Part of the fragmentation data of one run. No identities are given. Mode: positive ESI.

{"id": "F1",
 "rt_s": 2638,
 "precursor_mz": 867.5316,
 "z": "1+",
 "m_z": [282.991,401.344,581.346,585.554,607.553,625.528,723.605],
 "abundance": [0.46,0.03,0.06,1.00,0.91,0.16,0.06]}

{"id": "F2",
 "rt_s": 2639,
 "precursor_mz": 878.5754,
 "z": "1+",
 "m_z": [184.094,294.132,421.451,509.316,511.451,679.579,708.323,716.564,733.698,758.517,791.685,793.688,810.552,819.724,822.566,836.331,846.703,854.569,856.341,859.716,860.666,861.769],
 "abundance": [0.35,0.12,0.16,0.13,0.13,0.26,0.12,0.13,0.15,0.14,0.17,0.30,0.54,1.00,0.21,0.16,0.31,0.29,0.15,0.15,0.49,0.43]}

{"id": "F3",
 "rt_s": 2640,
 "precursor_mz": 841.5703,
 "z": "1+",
 "m_z": [177.040,184.116,303.177,429.283,491.299,503.294,555.458,558.364,575.839,577.646,599.400,623.476,625.669,656.662,670.711,753.310,780.982,783.471,822.834,823.652,824.637,832.143],
 "abundance": [0.53,0.86,0.39,0.24,0.55,0.27,0.41,0.36,0.50,0.50,0.27,0.37,0.44,0.39,0.32,1.00,0.28,0.27,0.53,0.58,0.79,0.69]}

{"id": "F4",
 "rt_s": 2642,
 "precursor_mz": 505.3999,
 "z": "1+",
 "m_z": [153.127,193.843,280.104,361.367,386.233,387.651,416.176,444.443,447.334,459.314,464.143,470.437,487.438,488.125,495.907],
 "abundance": [0.20,0.12,0.14,0.14,0.26,0.08,0.23,0.16,0.20,0.67,0.14,0.75,1.00,0.21,0.63]}

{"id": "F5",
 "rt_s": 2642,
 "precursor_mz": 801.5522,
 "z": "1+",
 "m_z": [184.001,185.018,255.313,261.911,292.347,341.122,390.965,422.238,437.275,460.553,461.230,462.253,518.183,527.269,616.345,642.602,656.950,674.009,742.447,744.603,783.730,792.153],
 "abundance": [0.32,0.19,0.08,0.11,0.05,0.09,0.05,0.05,0.06,0.13,0.07,0.07,0.17,0.08,0.06,0.04,0.05,0.05,1.00,0.18,0.08,0.05]}

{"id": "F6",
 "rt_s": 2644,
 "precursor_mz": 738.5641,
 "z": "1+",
 "m_z": [154.957,184.036,185.090,210.950,247.250,265.242,285.187,303.239,321.257,323.347,339.394,401.297,419.292,457.303,475.298,529.557,603.626,640.480,641.464,680.527,683.538,721.604],
 "abundance": [0.07,0.87,0.10,0.22,0.18,0.61,0.11,0.56,0.28,0.06,0.07,0.30,0.34,0.24,0.34,0.16,1.00,0.09,0.05,0.39,0.06,0.06]}

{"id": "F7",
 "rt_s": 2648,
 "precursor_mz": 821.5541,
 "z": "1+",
 "m_z": [117.884,149.007,184.073,184.790,185.077,220.179,242.822,251.897,257.932,262.805,275.758,299.870,329.368,421.119,459.245,483.249,553.250,579.836,623.299,723.135,723.536,750.209],
 "abundance": [0.05,0.04,1.00,0.05,0.12,0.06,0.06,0.05,0.05,0.05,0.04,0.05,0.04,0.05,0.15,0.20,0.04,0.05,0.04,0.05,0.19,0.05]}

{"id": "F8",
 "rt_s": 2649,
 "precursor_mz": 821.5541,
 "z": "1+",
 "m_z": [367.063,441.237,451.342,455.234,459.449,463.478,465.267,483.396,509.315,636.472,707.755,710.385,722.544,723.581,734.554,739.687,761.320,762.633,763.586,800.565,803.654,807.311],
 "abundance": [0.12,0.26,0.12,0.12,0.12,0.17,0.35,0.61,0.26,0.14,0.30,0.15,0.10,0.33,0.12,0.13,0.17,0.13,0.12,0.21,1.00,0.17]}

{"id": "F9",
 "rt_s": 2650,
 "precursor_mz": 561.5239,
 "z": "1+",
 "m_z": [113.139,127.110,151.112,165.109,169.201,235.132,237.178,245.245,261.244,263.226,264.195,281.316,289.305,319.333,320.207,321.225,339.351,429.315,435.367,502.507,504.687,544.012],
 "abundance": [0.12,0.20,0.13,0.18,0.44,0.06,0.13,0.13,0.28,0.16,0.14,1.00,0.14,0.43,0.16,0.34,0.17,0.19,0.10,0.10,0.10,0.34]}

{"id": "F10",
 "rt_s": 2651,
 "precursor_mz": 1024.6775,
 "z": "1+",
 "m_z": [520.630,538.569,682.620,700.711,797.831,798.693,844.635,862.725,1006.695,1007.667,1015.542],
 "abundance": [0.23,0.10,0.04,0.06,0.03,0.03,0.11,0.12,1.00,0.04,0.03]}

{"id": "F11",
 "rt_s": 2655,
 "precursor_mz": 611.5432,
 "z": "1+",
 "m_z": [141.075,155.180,161.153,165.136,171.155,184.998,191.191,201.146,203.221,213.121,215.188,225.164,269.177,271.284,281.239,287.208,289.306,307.358,325.315,355.116,357.139,369.260],
 "abundance": [0.12,0.19,0.11,0.27,0.11,0.12,0.17,0.17,0.18,0.14,0.12,0.18,1.00,0.12,0.57,0.25,0.19,0.73,0.16,0.21,0.39,0.17]}

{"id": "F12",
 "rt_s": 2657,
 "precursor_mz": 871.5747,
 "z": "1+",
 "m_z": [283.038,302.999,369.289,475.282,503.235,505.419,515.194,546.989,589.541,599.530,610.720,611.559,629.533,633.235,686.529,709.629,770.592,773.579,784.473,797.621,853.640],
 "abundance": [0.31,0.02,0.04,0.02,0.04,0.05,0.02,0.02,0.09,0.03,0.05,1.00,0.02,0.04,0.06,0.06,0.02,0.02,0.06,0.04,0.10]}

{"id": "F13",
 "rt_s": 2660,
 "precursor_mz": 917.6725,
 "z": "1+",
 "m_z": [287.094,377.268,469.546,470.465,471.459,584.540,657.378,675.703,697.529,734.934,755.773,787.856,857.386,858.448,874.036,878.407,881.546,884.810,885.605,900.059,903.934,914.153],
 "abundance": [0.16,0.10,0.33,1.00,0.19,0.10,0.23,0.31,0.12,0.27,0.17,0.15,0.10,0.20,0.14,0.13,0.21,0.09,0.23,0.28,0.14,0.12]}

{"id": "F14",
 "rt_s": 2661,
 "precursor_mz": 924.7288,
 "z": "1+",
 "m_z": [199.231,274.179,451.376,539.533,541.461,548.331,582.533,627.642,643.505,662.661,663.624,664.469,682.568,684.465,697.078,720.458,724.479,762.646,822.658,885.655,897.139,906.913],
 "abundance": [0.14,0.15,0.18,0.16,0.12,0.12,0.27,0.14,0.20,0.19,0.42,0.72,0.45,0.12,0.15,0.12,0.12,0.36,0.26,0.24,0.13,1.00]}

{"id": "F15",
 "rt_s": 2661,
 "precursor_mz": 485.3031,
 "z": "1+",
 "m_z": [148.050,168.160,217.990,224.085,254.144,254.156,329.171,330.174,343.178,344.191,427.499,479.344],
 "abundance": [0.29,0.25,0.30,0.28,0.25,0.26,0.32,0.86,0.28,1.00,0.25,0.27]}

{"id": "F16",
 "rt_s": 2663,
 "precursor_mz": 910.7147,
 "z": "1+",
 "m_z": [117.079,149.944,154.854,184.073,211.088,228.967,229.132,283.018,284.022,346.380,354.264,417.396,461.167,628.532,681.458,898.426],
 "abundance": [0.03,0.04,0.04,0.19,0.03,0.04,0.04,1.00,0.15,0.04,0.04,0.04,0.04,0.15,0.04,0.04]}

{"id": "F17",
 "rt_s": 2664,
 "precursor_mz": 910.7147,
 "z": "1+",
 "m_z": [264.816,282.975,284.056,473.169,571.215,612.679,627.616,628.584,629.641,649.531,650.612,651.632,668.535,765.652,892.831,893.640],
 "abundance": [0.03,0.47,0.03,0.03,0.02,0.03,0.03,0.22,0.05,0.26,1.00,0.07,0.07,0.03,0.08,0.03]}

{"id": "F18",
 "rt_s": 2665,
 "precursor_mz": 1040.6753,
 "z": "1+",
 "m_z": [294.357,339.360,351.092,476.279,517.653,554.739,696.263,700.054,797.767,816.338,842.548,859.303,878.472,897.783,918.717,953.286,955.401,972.938,978.038,1033.769],
 "abundance": [0.17,0.33,0.30,0.50,0.13,0.72,0.31,0.55,0.14,0.28,0.60,0.06,0.31,1.00,0.19,0.49,0.08,0.16,0.13,0.14]}

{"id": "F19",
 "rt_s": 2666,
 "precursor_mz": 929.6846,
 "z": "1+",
 "m_z": [331.191,467.324,469.456,483.302,581.200,631.228,641.302,647.277,669.500,681.604,687.530,701.512,723.536,729.944,755.589,788.794,793.383,843.524,848.503,869.532,911.688,912.727],
 "abundance": [0.18,0.16,0.41,0.11,0.14,0.14,0.22,0.14,0.33,0.11,0.29,0.20,0.14,0.11,0.11,0.21,0.13,0.15,0.21,0.11,1.00,0.11]}

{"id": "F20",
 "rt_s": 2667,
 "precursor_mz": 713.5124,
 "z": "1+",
 "m_z": [154.917,184.021,210.967,239.156,247.195,265.209,285.171,295.198,303.259,321.256,375.209,393.211,401.205,419.229,431.272,449.267,457.258,475.275,503.456,572.506,577.527,713.518],
 "abundance": [0.04,0.02,0.04,0.01,0.02,0.08,0.01,0.01,0.07,0.03,0.11,0.12,0.04,0.04,0.01,0.04,0.03,0.03,0.01,0.02,0.21,1.00]}

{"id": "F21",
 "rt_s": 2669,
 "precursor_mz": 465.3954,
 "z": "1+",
 "m_z": [109.090,121.093,126.989,135.075,149.161,151.122,165.111,201.119,211.169,219.208,223.142,247.208,249.762,265.222,333.398,391.374,406.279,409.083,420.351,447.492,448.348,465.389],
 "abundance": [0.02,0.03,0.19,0.05,0.04,0.04,0.02,0.02,0.02,0.02,0.02,0.08,0.02,0.72,0.02,0.07,0.02,0.03,0.02,0.04,0.02,1.00]}

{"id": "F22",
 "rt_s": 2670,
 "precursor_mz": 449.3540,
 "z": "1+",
 "m_z": [106.883,149.023,150.027,151.029,167.035,262.260,287.929,293.328,399.233,404.305],
 "abundance": [0.04,1.00,0.73,0.28,0.08,0.04,0.04,0.04,0.04,0.04]}

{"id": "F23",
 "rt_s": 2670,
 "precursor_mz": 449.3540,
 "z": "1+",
 "m_z": [85.078,141.099,142.103,143.177,148.975,149.970,151.019,167.001,168.049,169.123,277.222,289.208,290.182,291.129,307.208,308.172,309.163,391.158,393.248,417.284,432.193,440.878],
 "abundance": [0.16,0.65,0.50,0.14,0.44,0.28,0.13,0.16,0.10,0.03,0.02,0.41,0.83,1.00,0.20,0.55,0.69,0.02,0.03,0.03,0.04,0.03]}

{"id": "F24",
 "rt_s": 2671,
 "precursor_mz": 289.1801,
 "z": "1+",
 "m_z": [106.893,113.980,161.006,165.158,166.015,177.092,225.167,229.038,230.800,252.171,259.229,271.332],
 "abundance": [0.14,0.13,0.21,0.19,0.09,0.39,0.14,0.07,0.13,0.30,0.29,1.00]}

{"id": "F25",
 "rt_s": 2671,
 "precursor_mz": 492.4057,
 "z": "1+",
 "m_z": [100.065,158.916,225.889,257.275,264.188,282.313,295.226,322.290,436.306,437.198,447.244,462.545,474.503],
 "abundance": [0.05,0.06,0.02,0.05,0.81,0.16,0.09,0.09,0.11,0.15,0.08,0.08,1.00]}

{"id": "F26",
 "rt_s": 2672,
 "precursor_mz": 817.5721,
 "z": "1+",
 "m_z": [213.053,521.774,531.319,557.428,579.171,579.869,630.025,634.716,655.664,676.798,694.526,719.819,763.503],
 "abundance": [0.49,0.21,0.31,0.75,0.29,0.19,0.22,0.48,0.26,0.25,0.67,1.00,0.24]}

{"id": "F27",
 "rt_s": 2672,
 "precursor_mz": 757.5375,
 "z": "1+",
 "m_z": [95.086,98.984,109.101,135.116,149.045,155.010,184.073,185.077,186.079,265.252,281.050,299.061,339.289,359.030,415.039,699.264],
 "abundance": [0.03,0.02,0.03,0.03,0.03,0.21,1.00,0.13,0.06,0.06,0.05,0.05,0.38,0.03,0.03,0.06]}

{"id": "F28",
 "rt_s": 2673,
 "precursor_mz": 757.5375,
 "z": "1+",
 "m_z": [184.011,339.335,419.263,501.350,532.789,558.625,597.310,604.566,616.740,617.692,664.712,665.562,683.739,699.653,739.604,740.688],
 "abundance": [1.00,0.81,0.07,0.02,0.02,0.02,0.02,0.02,0.02,0.09,0.02,0.03,0.03,0.03,0.31,0.15]}

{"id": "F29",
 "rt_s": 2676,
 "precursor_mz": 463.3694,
 "m_z": [92.924,115.996,136.973,140.973,149.023,150.027,151.028,156.174,163.940,184.072,201.847,222.820,236.031,275.008,351.039,407.101,417.258,418.895,425.802,463.376],
 "abundance": [0.09,0.09,0.25,0.11,1.00,0.89,0.22,0.21,0.13,0.18,0.10,0.09,0.10,0.81,0.42,0.97,0.09,0.10,0.12,0.29]}

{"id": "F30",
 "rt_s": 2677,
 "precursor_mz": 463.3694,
 "m_z": [142.163,227.011,253.276,264.136,277.014,289.268,305.223,308.178,309.170,323.247,333.306,357.423,377.289,378.426,401.312,407.270,421.242,422.243,445.530,446.384,454.036,454.849],
 "abundance": [0.15,0.12,0.11,0.12,0.10,0.23,0.22,0.23,0.16,0.09,0.17,0.22,0.09,0.11,0.09,0.41,0.13,0.11,1.00,0.19,0.18,0.13]}

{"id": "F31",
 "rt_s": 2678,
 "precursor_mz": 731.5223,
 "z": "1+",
 "m_z": [183.967,266.265,309.067,313.343,325.300,335.086,339.225,366.346,414.321,449.517,478.437,493.440,547.625,586.193,630.467,635.477,644.625,652.550,674.346,676.275,713.550,714.609],
 "abundance": [1.00,0.03,0.03,0.10,0.03,0.04,0.24,0.05,0.04,0.04,0.03,0.03,0.05,0.04,0.04,0.04,0.04,0.03,0.03,0.03,0.08,0.17]}

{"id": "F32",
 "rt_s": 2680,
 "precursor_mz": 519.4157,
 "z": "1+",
 "m_z": [117.031,147.056,273.246,281.125,296.194,299.253,305.197,337.275,364.306,412.197,413.315,434.794,442.247,445.532,457.435,489.451,501.569,502.597,504.147,505.097],
 "abundance": [0.02,0.09,0.09,0.05,0.07,0.11,0.12,0.06,0.05,0.09,0.07,0.16,0.14,0.13,0.07,0.16,1.00,0.50,0.18,0.09]}

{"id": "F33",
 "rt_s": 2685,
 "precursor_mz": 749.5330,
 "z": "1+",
 "m_z": [183.973,185.010,364.233,385.307,388.393,389.337,390.310,481.457,495.266,496.356,564.550,567.381,622.612,650.669,651.455,652.609,690.548,691.589,713.559,731.678,732.571,749.532],
 "abundance": [1.00,0.17,0.11,0.07,0.14,0.12,0.06,0.07,0.07,0.16,0.80,0.07,0.05,0.06,0.11,0.08,0.08,0.41,0.07,0.33,0.31,0.54]}

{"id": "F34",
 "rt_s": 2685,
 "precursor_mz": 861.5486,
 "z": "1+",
 "m_z": [133.050,172.028,184.073,185.075,186.078,264.267,265.008,279.074,283.019,284.022,285.024,311.004,328.907,353.661,357.963,424.503,577.513,578.528,579.524,712.516,807.890,836.275],
 "abundance": [0.02,0.03,0.31,0.04,0.03,0.06,0.03,0.12,1.00,0.30,0.21,0.03,0.03,0.03,0.03,0.02,0.07,0.04,0.19,0.04,0.03,0.03]}

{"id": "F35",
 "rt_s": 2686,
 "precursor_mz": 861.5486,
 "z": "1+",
 "m_z": [282.980,283.995,284.980,366.271,396.452,455.207,505.293,506.447,507.621,518.818,519.688,537.468,555.521,579.525,596.504,609.573,698.635,699.585,717.996,825.406,829.510,843.529],
 "abundance": [0.54,0.42,0.44,0.28,0.14,0.10,0.32,0.33,0.39,0.76,1.00,0.41,0.16,0.22,0.34,0.23,0.14,0.21,0.16,0.20,0.24,0.24]}

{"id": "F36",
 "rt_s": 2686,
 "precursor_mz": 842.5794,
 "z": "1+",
 "m_z": [90.933,114.144,141.831,184.073,185.077,222.771,243.913,252.887,264.270,283.019,354.162,448.156,585.600,593.494,627.977,691.836],
 "abundance": [0.07,0.06,0.07,1.00,0.11,0.07,0.07,0.07,0.10,0.13,0.06,0.07,0.06,0.07,0.06,0.07]}

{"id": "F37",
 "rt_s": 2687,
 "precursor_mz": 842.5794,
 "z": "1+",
 "m_z": [208.051,465.271,519.007,560.353,561.599,583.401,586.201,602.725,618.030,635.056,643.278,676.466,681.740,715.698,758.746,787.222,796.433,801.392,825.658,830.485,832.506,835.445],
 "abundance": [0.19,0.13,0.20,0.17,0.20,0.26,0.19,0.14,0.28,0.32,0.29,0.16,0.34,0.27,0.20,0.30,0.37,0.26,1.00,0.12,0.26,0.19]}

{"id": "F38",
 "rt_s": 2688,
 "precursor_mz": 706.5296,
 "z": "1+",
 "m_z": [125.000,184.073,185.077,186.078],
 "abundance": [0.02,1.00,0.25,0.11]}

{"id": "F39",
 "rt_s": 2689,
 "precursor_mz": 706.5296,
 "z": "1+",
 "m_z": [183.986,185.013,186.064],
 "abundance": [1.00,0.27,0.11]}

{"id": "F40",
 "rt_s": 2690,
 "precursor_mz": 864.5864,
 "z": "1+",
 "m_z": [258.094,289.118,476.400,508.291,521.535,522.382,525.457,539.446,551.622,630.747,679.455,703.297,731.647,782.186,788.218,790.559,805.728,820.580,828.491,830.043,846.678,847.663],
 "abundance": [0.06,0.07,0.14,0.12,0.15,0.05,0.08,0.06,0.06,0.12,0.16,0.06,0.06,0.05,0.08,0.05,0.13,0.07,0.07,0.21,1.00,0.23]}

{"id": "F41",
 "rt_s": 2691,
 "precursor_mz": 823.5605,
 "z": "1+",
 "m_z": [108.001,120.966,161.934,184.073,185.077,186.030,205.038,222.014,223.016,290.195,326.138,364.270,407.904,524.253,681.641,743.958,754.075],
 "abundance": [0.06,0.22,0.04,1.00,0.14,0.06,0.05,0.49,0.06,0.05,0.05,0.04,0.05,0.05,0.05,0.05,0.05]}

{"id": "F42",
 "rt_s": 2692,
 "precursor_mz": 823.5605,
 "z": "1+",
 "m_z": [183.973,222.022,250.919,303.101,467.460,471.011,487.340,517.554,541.545,574.389,627.786,641.183,663.769,725.368,767.345,785.880,796.319,801.321,804.637,805.698,823.568],
 "abundance": [0.02,0.08,0.03,0.03,0.06,0.05,0.09,0.05,0.03,0.07,0.11,0.05,0.07,0.09,0.04,0.02,0.05,0.07,0.06,0.10,1.00]}

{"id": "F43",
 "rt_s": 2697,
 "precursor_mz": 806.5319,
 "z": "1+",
 "m_z": [238.082,271.301,328.124,353.414,370.225,515.619,534.450,549.460,585.623,588.434,601.533,607.613,625.641,626.287,687.636,693.540,694.661,697.472,708.518,747.771,764.544,788.618],
 "abundance": [0.21,0.26,0.35,0.35,1.00,0.66,0.20,0.65,0.13,0.55,0.17,0.47,0.47,0.18,0.76,0.24,0.22,0.14,0.23,0.75,0.22,0.47]}

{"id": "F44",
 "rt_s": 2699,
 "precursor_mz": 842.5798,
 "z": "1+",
 "m_z": [184.139,248.812,379.264,406.164,478.160,500.608,578.311,586.211,599.754,657.545,662.615,673.603,728.728,732.610,744.645,768.588,792.562,794.759,798.927,806.515,824.657,825.593],
 "abundance": [0.85,0.26,0.27,0.24,0.24,0.78,0.26,0.26,0.31,0.42,0.25,0.48,0.34,0.59,1.00,0.25,0.36,0.47,0.65,0.49,0.85,0.41]}

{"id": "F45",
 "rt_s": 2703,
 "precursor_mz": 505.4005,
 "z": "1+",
 "m_z": [223.202,225.118,253.116,313.362,351.348,355.389,417.053,423.442,442.124,445.457,446.318,460.285,469.520,483.276,487.374,488.323,496.924],
 "abundance": [0.16,0.20,0.27,0.14,0.09,0.13,0.17,0.42,0.18,0.38,0.33,0.07,0.08,0.07,0.66,0.46,1.00]}

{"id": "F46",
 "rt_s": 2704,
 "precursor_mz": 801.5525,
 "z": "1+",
 "m_z": [184.069,185.133,219.181,255.230,409.470,439.362,461.231,462.269,477.362,503.403,556.439,616.943,665.714,700.123,716.334,741.551,742.589,756.897,765.643,766.729,783.308,784.423],
 "abundance": [1.00,0.09,0.44,0.11,0.09,0.05,0.18,0.10,0.09,0.06,0.05,0.08,0.05,0.05,0.05,0.16,0.15,0.06,0.12,0.08,0.05,0.59]}

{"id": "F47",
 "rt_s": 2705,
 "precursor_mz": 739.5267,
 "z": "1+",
 "m_z": [154.933,191.134,210.979,247.181,265.204,266.232,275.268,285.252,303.229,304.242,321.236,323.343,339.365,401.209,419.243,457.259,475.325,476.315,529.448,603.590,604.580,683.516],
 "abundance": [0.20,0.05,0.25,0.24,0.75,0.07,0.05,0.21,0.53,0.07,0.26,0.06,0.06,0.35,0.30,0.27,0.38,0.06,0.12,1.00,0.27,0.07]}

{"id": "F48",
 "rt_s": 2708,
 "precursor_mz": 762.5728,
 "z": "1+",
 "m_z": [183.978,185.057,186.060,496.416,576.736,577.578,603.660,621.559,664.485,701.578,719.429,744.602,745.528],
 "abundance": [0.78,0.09,0.04,0.04,0.02,0.08,0.04,1.00,0.30,0.04,0.03,0.29,0.03]}

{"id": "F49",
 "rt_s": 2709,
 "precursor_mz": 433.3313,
 "m_z": [98.984,208.953,210.950,212.946,320.919,322.917],
 "abundance": [1.00,0.24,0.32,0.04,0.05,0.05]}

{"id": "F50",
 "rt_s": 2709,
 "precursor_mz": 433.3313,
 "m_z": [127.161,141.173,153.096,181.023,193.097,208.943,210.971,211.843,274.890,279.092,319.011,321.009,321.669,322.933,323.910,337.130,345.008,377.142,397.008,415.259,417.231],
 "abundance": [0.07,0.04,0.09,0.04,0.03,0.15,0.06,0.02,0.03,0.02,0.06,1.00,0.05,0.42,0.07,0.05,0.16,0.03,0.05,0.15,0.09]}

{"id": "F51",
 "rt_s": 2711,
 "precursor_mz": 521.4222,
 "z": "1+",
 "m_z": [135.124,170.018,182.970,253.305,264.226,282.031,313.045,343.823,409.163,413.494,414.255,426.245,491.547,502.672,503.672,504.763,512.128],
 "abundance": [0.23,0.18,0.10,0.12,0.50,0.10,0.28,0.09,0.19,0.13,0.28,0.08,0.16,0.27,1.00,0.29,0.10]}

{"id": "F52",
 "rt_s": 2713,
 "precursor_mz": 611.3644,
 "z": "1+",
 "m_z": [499.219,555.376],
 "abundance": [0.13,1.00]}

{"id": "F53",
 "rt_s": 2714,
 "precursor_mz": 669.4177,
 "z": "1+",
 "m_z": [226.987,329.285,346.934,355.265,402.048,413.412,427.275,456.886,507.687,510.349,523.530,530.615,576.519,610.308,611.857,613.385,634.293,640.057,651.306,652.261,653.043,661.627],
 "abundance": [0.16,0.33,0.21,0.19,0.40,0.22,0.26,0.10,0.34,0.25,0.37,0.49,0.52,0.38,0.14,0.67,0.43,1.00,0.32,0.31,0.58,0.47]}

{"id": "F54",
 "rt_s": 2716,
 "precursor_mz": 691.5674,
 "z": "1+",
 "m_z": [125.000,184.073,185.077,186.077],
 "abundance": [0.02,1.00,0.27,0.11]}

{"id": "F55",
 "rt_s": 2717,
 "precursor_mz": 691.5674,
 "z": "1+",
 "m_z": [184.009,185.095,186.116,227.019,650.437,663.655,673.706,674.628],
 "abundance": [1.00,0.19,0.07,0.02,0.02,0.02,0.11,0.06]}

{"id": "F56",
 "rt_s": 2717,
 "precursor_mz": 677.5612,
 "m_z": [169.908,184.040,198.199,292.237,619.405,652.374,659.293,669.819],
 "abundance": [0.42,0.93,0.22,0.31,0.36,0.52,1.00,0.30]}

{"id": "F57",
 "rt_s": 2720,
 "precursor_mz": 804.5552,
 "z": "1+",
 "m_z": [184.026,185.067,339.294,385.080,444.323,523.271,525.862,550.539,566.506,568.783,642.352,646.353,651.547,679.541,703.860,706.557,744.496,760.522,776.112,786.126,786.793,795.033],
 "abundance": [1.00,0.08,0.06,0.11,0.06,0.03,0.10,0.06,0.06,0.05,0.08,0.04,0.10,0.14,0.04,0.11,0.04,0.08,0.12,0.15,0.11,0.04]}

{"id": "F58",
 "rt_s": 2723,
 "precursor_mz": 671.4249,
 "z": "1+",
 "m_z": [184.057,311.237,331.203,388.965,404.491,411.322,414.203,439.013,483.495,484.506,488.590,553.490,588.425,591.398,593.417,609.625,611.552,612.567,613.410,628.534,653.549,654.536],
 "abundance": [0.45,0.07,0.09,0.08,0.07,0.08,0.10,0.07,0.09,0.17,0.40,0.11,0.08,0.09,0.07,0.07,0.44,1.00,0.41,0.08,0.97,0.09]}

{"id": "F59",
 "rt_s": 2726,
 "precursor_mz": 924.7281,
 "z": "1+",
 "m_z": [298.963,342.149,350.158,545.313,556.286,577.568,598.086,626.411,664.494,665.546,678.534,699.370,704.424,706.428,730.688,762.456,826.695,880.697,889.852,902.933,906.473,907.514],
 "abundance": [0.19,0.10,0.11,0.19,0.12,0.72,0.18,0.17,1.00,0.78,0.13,0.11,0.17,0.13,0.38,0.16,0.11,0.16,0.10,0.11,0.33,0.82]}

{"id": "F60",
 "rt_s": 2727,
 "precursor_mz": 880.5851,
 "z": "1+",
 "m_z": [184.059,286.965,306.112,360.128,556.648,565.289,616.415,617.669,689.723,695.602,718.772,719.444,748.365,752.495,793.538,820.531,821.769,839.665,856.509,859.400,862.476,863.672],
 "abundance": [0.47,1.00,0.09,0.09,0.49,0.16,0.09,0.09,0.09,0.09,0.18,0.09,0.18,0.19,0.14,0.21,0.67,0.09,0.10,0.11,0.50,0.10]}

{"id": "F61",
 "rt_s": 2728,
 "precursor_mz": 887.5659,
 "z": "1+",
 "m_z": [124.999,184.073,185.077,279.074,283.019,284.022,285.022,577.465,605.540,627.531],
 "abundance": [0.04,1.00,0.12,0.08,0.32,0.09,0.06,0.02,0.07,0.16]}

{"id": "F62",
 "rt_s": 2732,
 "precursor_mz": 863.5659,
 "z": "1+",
 "m_z": [283.021,409.426,507.360,515.388,525.374,538.846,551.564,580.613,599.624,603.875,608.371,664.507,675.308,676.820,683.626,701.522,717.487,735.336,776.507,805.637,833.152,845.772],
 "abundance": [0.26,0.34,0.41,0.48,0.36,0.59,0.33,0.48,0.69,0.64,0.33,0.31,0.33,0.34,0.37,0.36,0.24,0.49,0.39,0.57,0.75,1.00]}

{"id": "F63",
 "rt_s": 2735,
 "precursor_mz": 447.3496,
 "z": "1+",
 "m_z": [99.088,141.047,148.977,287.962,289.086,307.228],
 "abundance": [0.07,0.47,0.14,0.04,1.00,0.14]}

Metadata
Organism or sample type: Homo sapiens
MS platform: LTQ Orbitrap Velos
Study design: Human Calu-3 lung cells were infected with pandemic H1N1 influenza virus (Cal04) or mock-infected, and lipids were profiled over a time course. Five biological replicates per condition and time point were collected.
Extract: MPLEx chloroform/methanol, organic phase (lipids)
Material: cultured lung cells, lipid extract
Treatment: mock infection
Time: 36 h
Method: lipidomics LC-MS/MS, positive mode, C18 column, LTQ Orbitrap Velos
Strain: Calu-3
Project: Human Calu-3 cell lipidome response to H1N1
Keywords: omics, lipidomics, H7N9
Repository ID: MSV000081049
